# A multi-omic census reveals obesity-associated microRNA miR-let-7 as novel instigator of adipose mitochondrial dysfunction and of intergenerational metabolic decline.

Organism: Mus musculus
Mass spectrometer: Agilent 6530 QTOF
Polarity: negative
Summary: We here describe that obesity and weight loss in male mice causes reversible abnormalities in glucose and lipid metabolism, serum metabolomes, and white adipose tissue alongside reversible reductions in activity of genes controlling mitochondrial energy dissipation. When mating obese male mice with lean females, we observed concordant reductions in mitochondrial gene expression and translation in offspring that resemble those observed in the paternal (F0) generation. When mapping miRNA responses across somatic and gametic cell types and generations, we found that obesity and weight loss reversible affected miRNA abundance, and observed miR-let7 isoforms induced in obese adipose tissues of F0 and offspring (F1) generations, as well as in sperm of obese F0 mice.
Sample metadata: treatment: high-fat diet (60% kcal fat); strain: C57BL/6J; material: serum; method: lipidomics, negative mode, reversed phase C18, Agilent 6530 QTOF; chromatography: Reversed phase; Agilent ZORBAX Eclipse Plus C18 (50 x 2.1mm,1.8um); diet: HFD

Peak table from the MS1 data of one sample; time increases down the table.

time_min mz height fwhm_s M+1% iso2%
3.47 146.973 1.3e3 11 - -
3.47 219.006 1.3e3 28 - -
3.48 96.970 1.1e3 68 - -
3.49 397.226 1.4e3 3 - -
3.50 687.454 1.7e3 6 38 -
3.50 155.003 1.7e3 15 - -
3.50 419.241 1.5e3 4 - -
3.50 684.889 1.5e3 5 - -
3.51 311.174 1.2e3 5 - -
3.52 239.098 2.0e3 7 - -
3.52 423.151 1.5e3 12 - -
3.52 703.443 1.3e3 9 51 -
3.52 160.980 1.3e3 5 - -
3.52 338.238 1.2e3 19 - -
3.54 113.074 3.2e3 3 - -
3.54 377.270 1.1e3 3 - -
3.55 639.411 1.3e3 4 56 58
3.55 397.233 1.1e3 4 - -
3.55 764.551 2.2e3 5 60 -
3.55 296.268 1.4e3 6 - -
3.56 627.428 1.9e3 6 - -
3.56 703.004 1.1e3 27 - -
3.57 978.524 2.8e3 6 - -
3.59 979.530 1.6e3 6 - -
3.59 311.171 1.3e3 19 - -
3.61 700.480 2.3e3 7 55 -
3.62 113.074 2.7e3 11 - -
3.62 422.139 1.9e3 13 - -
3.62 217.126 1.6e3 9 - -
3.64 357.282 2.3e3 7 - -
3.64 621.003 1.4e3 27 - -
3.64 158.938 1.2e3 4 - -
3.64 715.039 1.2e3 5 - -
3.64 300.013 1.2e3 14 - -
3.65 225.008 1.9e3 5 - -
3.65 423.312 1.9e3 6 43 -
3.65 146.973 1.3e3 5 - -
3.65 203.035 1.1e3 3 - -
3.66 321.008 1.2e3 4 - -
3.66 362.983 1.2e3 20 - -
